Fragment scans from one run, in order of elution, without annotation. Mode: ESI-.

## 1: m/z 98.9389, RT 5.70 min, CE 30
mz 55.0186 intens 1
mz 98.9389 intens 100

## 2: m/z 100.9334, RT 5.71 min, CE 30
mz 99.9257 intens 1
mz 100.9334 intens 100

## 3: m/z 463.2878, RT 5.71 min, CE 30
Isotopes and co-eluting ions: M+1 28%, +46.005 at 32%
mz 62.0094 intens 1
mz 96.9599 intens 23
mz 100.9329 intens 1
mz 116.9274 intens 1
mz 152.9949 intens 3
mz 283.2416 intens 2
mz 327.2303 intens 4
mz 351.1615 intens 5
mz 395.1489 intens 2
mz 463.2835 intens 100

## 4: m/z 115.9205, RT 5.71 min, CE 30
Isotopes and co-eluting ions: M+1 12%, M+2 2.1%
mz 99.9256 intens 4
mz 115.9204 intens 100

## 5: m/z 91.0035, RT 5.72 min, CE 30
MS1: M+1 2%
mz 44.9981 intens 100

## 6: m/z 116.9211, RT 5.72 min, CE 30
mz 99.9256 intens 100

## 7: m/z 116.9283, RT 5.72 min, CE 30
mz 99.9257 intens 1
mz 116.9283 intens 100

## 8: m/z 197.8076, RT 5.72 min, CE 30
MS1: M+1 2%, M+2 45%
mz 160.8418 intens 24
mz 162.8387 intens 64
mz 197.8075 intens 100

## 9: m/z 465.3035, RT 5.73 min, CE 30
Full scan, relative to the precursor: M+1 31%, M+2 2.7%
mz 96.9599 intens 7
mz 465.3026 intens 100

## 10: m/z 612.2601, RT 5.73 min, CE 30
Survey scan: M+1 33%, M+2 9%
mz 113.0241 intens 1
mz 116.9283 intens 100
mz 117.9286 intens 2
mz 465.3026 intens 2
mz 466.3033 intens 2
mz 566.2311 intens 1

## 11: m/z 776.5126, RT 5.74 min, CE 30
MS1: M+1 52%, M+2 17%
mz 160.8418 intens 1
mz 496.2739 intens 1
mz 776.5096 intens 100

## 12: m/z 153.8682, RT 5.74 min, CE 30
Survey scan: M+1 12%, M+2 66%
mz 109.0290 intens 1
mz 153.8683 intens 100

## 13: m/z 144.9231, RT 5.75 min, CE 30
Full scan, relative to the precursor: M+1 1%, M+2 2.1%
mz 100.9333 intens 100
mz 101.9335 intens 2
mz 116.9286 intens 1
mz 144.9231 intens 2

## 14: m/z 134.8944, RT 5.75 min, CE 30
mz 117.9181 intens 1
mz 134.8943 intens 100

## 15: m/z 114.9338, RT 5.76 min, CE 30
mz 41.9984 intens 1
mz 97.9312 intens 1
mz 99.9256 intens 4
mz 114.9338 intens 100

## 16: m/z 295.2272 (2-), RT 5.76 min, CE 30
mz 96.9597 intens 6
mz 123.1176 intens 2
mz 134.8944 intens 53
mz 171.1020 intens 14
mz 180.4088 intens 1
mz 195.1391 intens 5
mz 227.3057 intens 2
mz 250.8400 intens 3
mz 276.8188 intens 5
mz 277.2167 intens 39
mz 277.2555 intens 2
mz 295.2269 intens 100
mz 492.2391 intens 3
mz 494.2500 intens 2

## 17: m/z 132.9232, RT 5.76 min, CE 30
mz 100.9334 intens 22
mz 115.9204 intens 100
mz 116.9202 intens 3
mz 132.9230 intens 44

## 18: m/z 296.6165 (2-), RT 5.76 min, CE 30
mz 96.9599 intens 3
mz 101.7963 intens 1
mz 116.4397 intens 1
mz 132.8998 intens 1
mz 134.8944 intens 11
mz 135.8944 intens 2
mz 172.1052 intens 1
mz 183.9454 intens 1
mz 227.3110 intens 1
mz 252.0679 intens 1
mz 278.2202 intens 2
mz 296.6162 intens 100
mz 496.2693 intens 3
mz 497.2734 intens 1

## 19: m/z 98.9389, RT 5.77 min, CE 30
mz 55.0189 intens 1
mz 98.9389 intens 100

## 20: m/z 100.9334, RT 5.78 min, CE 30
mz 99.9257 intens 1
mz 100.9334 intens 100

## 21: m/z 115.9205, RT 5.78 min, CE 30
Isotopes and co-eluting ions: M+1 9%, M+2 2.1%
mz 99.9256 intens 3
mz 115.9204 intens 100

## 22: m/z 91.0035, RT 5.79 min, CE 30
mz 44.9981 intens 100

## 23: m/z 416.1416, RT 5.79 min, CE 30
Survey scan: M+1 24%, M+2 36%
mz 99.9256 intens 5
mz 103.9124 intens 5
mz 118.8996 intens 11
mz 119.9073 intens 13
mz 135.9022 intens 7
mz 334.1588 intens 4
mz 350.1543 intens 5
mz 360.1389 intens 8
mz 362.1545 intens 28
mz 378.1481 intens 11
mz 380.1648 intens 100
mz 381.1666 intens 4
mz 396.1601 intens 33
mz 416.1414 intens 9

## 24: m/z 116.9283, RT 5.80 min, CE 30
mz 99.9256 intens 2
mz 116.9283 intens 100

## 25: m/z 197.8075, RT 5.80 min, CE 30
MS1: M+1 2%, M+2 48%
mz 160.8417 intens 24
mz 162.8387 intens 66
mz 197.8075 intens 100

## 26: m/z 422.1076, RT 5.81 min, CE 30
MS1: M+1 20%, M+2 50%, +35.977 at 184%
mz 125.8730 intens 69
mz 183.8787 intens 9
mz 196.8860 intens 8
mz 211.9094 intens 3
mz 224.9174 intens 3
mz 239.9410 intens 3
mz 252.9485 intens 8
mz 306.9969 intens 6
mz 308.0031 intens 32
mz 321.0113 intens 12
mz 335.0276 intens 3
mz 349.0428 intens 3
mz 386.1310 intens 5
mz 422.1073 intens 100

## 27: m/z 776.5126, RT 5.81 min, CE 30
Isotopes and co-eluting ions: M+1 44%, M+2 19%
mz 160.8416 intens 1
mz 297.2426 intens 2
mz 380.1643 intens 1
mz 464.3148 intens 1
mz 496.2734 intens 1
mz 776.5095 intens 100

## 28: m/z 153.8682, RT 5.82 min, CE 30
mz 153.8682 intens 100
mz 153.9007 intens 1

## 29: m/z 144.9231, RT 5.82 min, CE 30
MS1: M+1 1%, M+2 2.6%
mz 100.9334 intens 100
mz 101.9336 intens 2
mz 116.9284 intens 1
mz 144.9229 intens 2

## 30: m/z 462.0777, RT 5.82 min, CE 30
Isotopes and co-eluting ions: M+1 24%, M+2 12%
mz 96.9601 intens 9
mz 118.8990 intens 5
mz 127.8701 intens 28
mz 129.8673 intens 10
mz 162.8393 intens 7
mz 164.8358 intens 37
mz 310.0013 intens 15
mz 311.9980 intens 6
mz 375.2651 intens 6
mz 393.2751 intens 9
mz 423.1085 intens 5
mz 424.1046 intens 100
mz 425.1076 intens 11
mz 426.1027 intens 57

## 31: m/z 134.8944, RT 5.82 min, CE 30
mz 134.8660 intens 2
mz 134.8943 intens 100
mz 134.9215 intens 1

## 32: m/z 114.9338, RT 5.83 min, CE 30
mz 97.9311 intens 1
mz 99.9257 intens 5
mz 114.9338 intens 100

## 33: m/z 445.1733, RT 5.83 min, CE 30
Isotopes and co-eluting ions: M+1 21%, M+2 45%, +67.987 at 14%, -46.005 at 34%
mz 86.9385 intens 14
mz 102.9335 intens 13
mz 147.0450 intens 5
mz 158.9513 intens 5
mz 164.0720 intens 24
mz 165.0756 intens 7
mz 277.1473 intens 7
mz 279.1620 intens 6
mz 309.1735 intens 12
mz 323.1517 intens 97
mz 325.1686 intens 15
mz 351.1464 intens 100
mz 353.1633 intens 22
mz 355.1784 intens 11

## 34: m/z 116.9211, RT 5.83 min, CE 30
mz 99.9256 intens 100

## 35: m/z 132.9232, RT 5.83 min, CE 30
mz 100.9334 intens 23
mz 115.9204 intens 100
mz 116.9203 intens 3
mz 132.9230 intens 39

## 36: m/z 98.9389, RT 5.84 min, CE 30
mz 55.0189 intens 1
mz 98.9389 intens 100

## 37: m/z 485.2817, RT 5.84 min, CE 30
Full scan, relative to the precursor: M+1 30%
mz 53.9210 intens 4
mz 100.9335 intens 1
mz 116.9277 intens 1
mz 485.2787 intens 100

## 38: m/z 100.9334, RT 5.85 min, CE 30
mz 99.9259 intens 1
mz 100.9334 intens 100

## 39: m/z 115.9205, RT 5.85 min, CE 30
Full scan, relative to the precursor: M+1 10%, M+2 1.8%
mz 99.9257 intens 3
mz 115.9204 intens 100

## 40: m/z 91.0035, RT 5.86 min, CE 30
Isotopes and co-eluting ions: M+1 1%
mz 44.9981 intens 100

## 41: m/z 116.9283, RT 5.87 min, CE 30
mz 99.9255 intens 1
mz 116.9283 intens 100

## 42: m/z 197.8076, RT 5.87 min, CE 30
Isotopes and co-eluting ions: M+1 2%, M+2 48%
mz 160.8417 intens 24
mz 162.8387 intens 64
mz 197.8074 intens 100

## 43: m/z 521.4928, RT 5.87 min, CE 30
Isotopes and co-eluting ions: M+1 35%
mz 57.9448 intens 4
mz 80.9652 intens 1
mz 116.9286 intens 1
mz 137.9322 intens 1
mz 152.9956 intens 1
mz 221.9825 intens 1
mz 453.3002 intens 9
mz 454.3040 intens 1
mz 463.3082 intens 1
mz 475.3363 intens 1
mz 521.4926 intens 100

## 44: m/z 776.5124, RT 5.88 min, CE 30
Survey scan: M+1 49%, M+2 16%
mz 160.8416 intens 1
mz 496.2737 intens 1
mz 776.5096 intens 100

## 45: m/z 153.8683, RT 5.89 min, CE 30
mz 153.8349 intens 1
mz 153.8682 intens 100
mz 153.9010 intens 1

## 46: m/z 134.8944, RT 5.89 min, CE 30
mz 117.9179 intens 1
mz 134.8943 intens 100

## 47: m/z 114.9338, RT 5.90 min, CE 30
mz 41.9984 intens 1
mz 97.9313 intens 2
mz 99.9257 intens 7
mz 114.9338 intens 100

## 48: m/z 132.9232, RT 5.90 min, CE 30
mz 100.9334 intens 21
mz 115.9204 intens 100
mz 116.9201 intens 3
mz 132.9230 intens 43

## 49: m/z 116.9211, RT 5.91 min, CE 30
mz 99.9256 intens 100

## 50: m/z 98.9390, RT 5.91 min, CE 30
mz 55.0189 intens 1
mz 98.9389 intens 100

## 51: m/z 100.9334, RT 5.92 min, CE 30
mz 99.9258 intens 1
mz 100.9334 intens 100

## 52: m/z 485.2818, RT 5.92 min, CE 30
mz 53.9213 intens 8
mz 53.9262 intens 10
mz 100.9332 intens 1
mz 423.3271 intens 3
mz 485.2835 intens 100

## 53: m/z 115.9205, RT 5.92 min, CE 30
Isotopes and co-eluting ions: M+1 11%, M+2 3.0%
mz 99.9256 intens 3
mz 115.9204 intens 100

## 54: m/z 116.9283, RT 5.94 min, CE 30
mz 99.9257 intens 2
mz 116.9284 intens 100

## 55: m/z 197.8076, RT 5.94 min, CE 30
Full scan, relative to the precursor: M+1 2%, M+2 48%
mz 160.8418 intens 23
mz 162.8387 intens 61
mz 197.8075 intens 100

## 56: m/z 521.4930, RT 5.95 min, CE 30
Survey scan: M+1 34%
mz 57.9407 intens 1
mz 57.9447 intens 4
mz 116.9282 intens 1
mz 127.8700 intens 1
mz 152.9956 intens 1
mz 410.1375 intens 1
mz 411.1331 intens 2
mz 412.1354 intens 1
mz 413.1328 intens 1
mz 475.3438 intens 1
mz 521.4921 intens 100

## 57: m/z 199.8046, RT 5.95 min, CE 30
mz 99.9257 intens 1
mz 162.8388 intens 44
mz 164.8358 intens 40
mz 199.8045 intens 100

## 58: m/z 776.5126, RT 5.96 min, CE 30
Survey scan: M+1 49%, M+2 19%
mz 160.8416 intens 1
mz 496.2747 intens 1
mz 776.5110 intens 100

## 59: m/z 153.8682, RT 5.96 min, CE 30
mz 153.8683 intens 100

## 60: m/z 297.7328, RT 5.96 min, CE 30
mz 96.9599 intens 4
mz 134.8945 intens 100
mz 136.8914 intens 40
mz 185.9457 intens 4
mz 279.2316 intens 7
mz 297.7327 intens 4

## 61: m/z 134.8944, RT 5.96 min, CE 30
mz 117.9181 intens 1
mz 134.8943 intens 100

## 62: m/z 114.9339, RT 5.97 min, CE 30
mz 97.9312 intens 2
mz 99.9256 intens 6
mz 114.9338 intens 100

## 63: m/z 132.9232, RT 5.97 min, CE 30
mz 100.9334 intens 21
mz 115.9204 intens 100
mz 116.9200 intens 3
mz 132.9230 intens 43

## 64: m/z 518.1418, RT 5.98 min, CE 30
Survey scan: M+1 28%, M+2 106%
mz 125.8730 intens 21
mz 155.8835 intens 9
mz 168.8915 intens 2
mz 177.0091 intens 2
mz 407.1417 intens 2
mz 409.1359 intens 100
mz 410.1376 intens 2
mz 482.1669 intens 10

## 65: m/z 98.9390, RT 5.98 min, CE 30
mz 97.9310 intens 1
mz 98.9390 intens 100
mz 99.0088 intens 1

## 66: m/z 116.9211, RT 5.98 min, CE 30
mz 73.0294 intens 40
mz 99.9256 intens 100

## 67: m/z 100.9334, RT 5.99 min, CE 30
mz 99.9257 intens 1
mz 100.9334 intens 100
mz 100.9616 intens 1

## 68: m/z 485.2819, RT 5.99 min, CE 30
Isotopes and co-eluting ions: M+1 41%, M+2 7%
mz 53.9211 intens 4
mz 100.9332 intens 1
mz 116.9279 intens 1
mz 127.8696 intens 1
mz 411.1307 intens 1
mz 412.1371 intens 5
mz 413.1308 intens 1
mz 485.2803 intens 100

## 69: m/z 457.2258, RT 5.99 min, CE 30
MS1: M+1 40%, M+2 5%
mz 75.0086 intens 1
mz 100.9334 intens 100
mz 101.9335 intens 2
mz 115.9205 intens 1
mz 116.9282 intens 4
mz 154.9437 intens 3
mz 172.9547 intens 9
mz 177.0407 intens 1
mz 279.2329 intens 2
mz 283.2648 intens 1
mz 383.1890 intens 2
mz 409.2039 intens 2

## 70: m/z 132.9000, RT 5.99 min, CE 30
mz 100.9334 intens 22
mz 115.9204 intens 100
mz 116.9204 intens 3
mz 132.9001 intens 41

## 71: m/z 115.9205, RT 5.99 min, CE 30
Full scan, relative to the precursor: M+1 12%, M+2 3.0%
mz 99.9256 intens 3
mz 115.9204 intens 100

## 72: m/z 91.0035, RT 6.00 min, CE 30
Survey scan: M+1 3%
mz 44.9981 intens 100

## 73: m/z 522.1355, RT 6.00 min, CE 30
mz 57.9448 intens 8
mz 58.0559 intens 2
mz 127.8701 intens 23
mz 129.8666 intens 11
mz 152.9957 intens 3
mz 157.8804 intens 8
mz 159.8773 intens 3
mz 170.8888 intens 2
mz 411.1331 intens 100
mz 412.1368 intens 8
mz 413.1309 intens 55
mz 414.1328 intens 2
mz 484.1588 intens 8
mz 486.1613 intens 4

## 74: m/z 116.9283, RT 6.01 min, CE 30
mz 99.9257 intens 1
mz 116.9284 intens 100

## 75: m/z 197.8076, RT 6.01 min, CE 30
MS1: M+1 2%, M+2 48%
mz 160.8418 intens 22
mz 162.8387 intens 62
mz 197.8075 intens 100

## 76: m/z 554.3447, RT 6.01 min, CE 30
mz 127.0508 intens 9
mz 128.0351 intens 60
mz 164.0713 intens 100
mz 198.8643 intens 32
mz 231.1137 intens 5
mz 257.0927 intens 12
mz 269.2482 intens 24
mz 270.2510 intens 13
mz 275.1026 intens 32
mz 390.2636 intens 9
mz 493.3408 intens 6
mz 494.3223 intens 5
mz 495.3304 intens 8
mz 537.3307 intens 18

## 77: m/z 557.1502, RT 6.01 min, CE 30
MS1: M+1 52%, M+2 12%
mz 80.9652 intens 7
mz 99.9262 intens 1
mz 112.9370 intens 1
mz 116.9285 intens 2
mz 128.0352 intens 6
mz 129.0384 intens 1
mz 164.0714 intens 7
mz 165.0747 intens 3
mz 184.8636 intens 2
mz 200.8585 intens 100
mz 201.8581 intens 3
mz 216.8533 intens 2
mz 275.1042 intens 1
mz 389.1787 intens 2

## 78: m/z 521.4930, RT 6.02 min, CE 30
mz 57.9448 intens 4
mz 125.8729 intens 3
mz 127.8701 intens 14
mz 129.8671 intens 4
mz 157.8804 intens 5
mz 409.1362 intens 3
mz 410.1390 intens 16
mz 411.1332 intens 40
mz 412.1361 intens 31
mz 413.1311 intens 20
mz 484.1620 intens 4
mz 485.1639 intens 3
mz 486.1605 intens 2
mz 521.4926 intens 100

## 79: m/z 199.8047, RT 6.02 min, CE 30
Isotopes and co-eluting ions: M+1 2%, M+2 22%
mz 99.9255 intens 1
mz 162.8389 intens 43
mz 164.8358 intens 38
mz 199.8046 intens 100

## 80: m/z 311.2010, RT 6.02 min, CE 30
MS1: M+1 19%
mz 149.0970 intens 18
mz 311.2007 intens 100

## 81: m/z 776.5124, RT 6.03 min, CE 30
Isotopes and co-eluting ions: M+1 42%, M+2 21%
mz 160.8414 intens 1
mz 496.2727 intens 1
mz 776.5114 intens 100

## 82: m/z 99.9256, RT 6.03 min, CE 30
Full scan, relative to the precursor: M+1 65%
mz 83.9313 intens 2
mz 99.9256 intens 100

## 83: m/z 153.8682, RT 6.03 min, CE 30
mz 67.9859 intens 1
mz 101.0170 intens 1
mz 153.8683 intens 100

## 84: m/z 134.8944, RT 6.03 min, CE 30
mz 134.8664 intens 2
mz 134.8943 intens 100
mz 134.9217 intens 1

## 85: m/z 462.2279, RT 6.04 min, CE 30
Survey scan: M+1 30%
mz 60.9039 intens 1
mz 96.9599 intens 4
mz 120.1042 intens 1
mz 164.8349 intens 1
mz 196.0364 intens 2
mz 242.7603 intens 1
mz 300.1237 intens 2
mz 371.4162 intens 1
mz 405.2310 intens 1
mz 462.2270 intens 100

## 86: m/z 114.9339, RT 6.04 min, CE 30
mz 97.9311 intens 2
mz 99.9257 intens 7
mz 114.9338 intens 100

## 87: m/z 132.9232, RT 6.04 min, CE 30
mz 100.9334 intens 21
mz 115.9205 intens 100
mz 116.9204 intens 3
mz 132.9230 intens 43

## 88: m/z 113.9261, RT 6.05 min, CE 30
mz 44.9981 intens 2
mz 46.0014 intens 1
mz 97.9311 intens 3
mz 108.0214 intens 1
mz 113.9260 intens 100

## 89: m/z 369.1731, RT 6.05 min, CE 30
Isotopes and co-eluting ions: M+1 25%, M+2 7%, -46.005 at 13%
mz 84.9386 intens 8
mz 99.9256 intens 4
mz 100.9334 intens 13
mz 116.9284 intens 37
mz 172.7947 intens 1
mz 246.3087 intens 1
mz 254.2480 intens 1
mz 297.2443 intens 1
mz 307.1725 intens 5
mz 323.3326 intens 1
mz 325.1826 intens 17
mz 351.1618 intens 3
mz 351.2641 intens 4
mz 369.1730 intens 100

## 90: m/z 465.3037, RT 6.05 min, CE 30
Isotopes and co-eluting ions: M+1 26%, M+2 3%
mz 96.9599 intens 8
mz 465.3026 intens 100

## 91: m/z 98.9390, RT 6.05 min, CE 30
mz 55.0188 intens 1
mz 98.9389 intens 100

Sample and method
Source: Mus musculus
MS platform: Thermo Orbitrap Exploris 120
Sample: extract: 80% methanol-water; treatment: sodium fluoride (gavage); material: ileal contents; time: 8 weeks; dose: 24 mg/kg; strain: C57BL/6J
Project: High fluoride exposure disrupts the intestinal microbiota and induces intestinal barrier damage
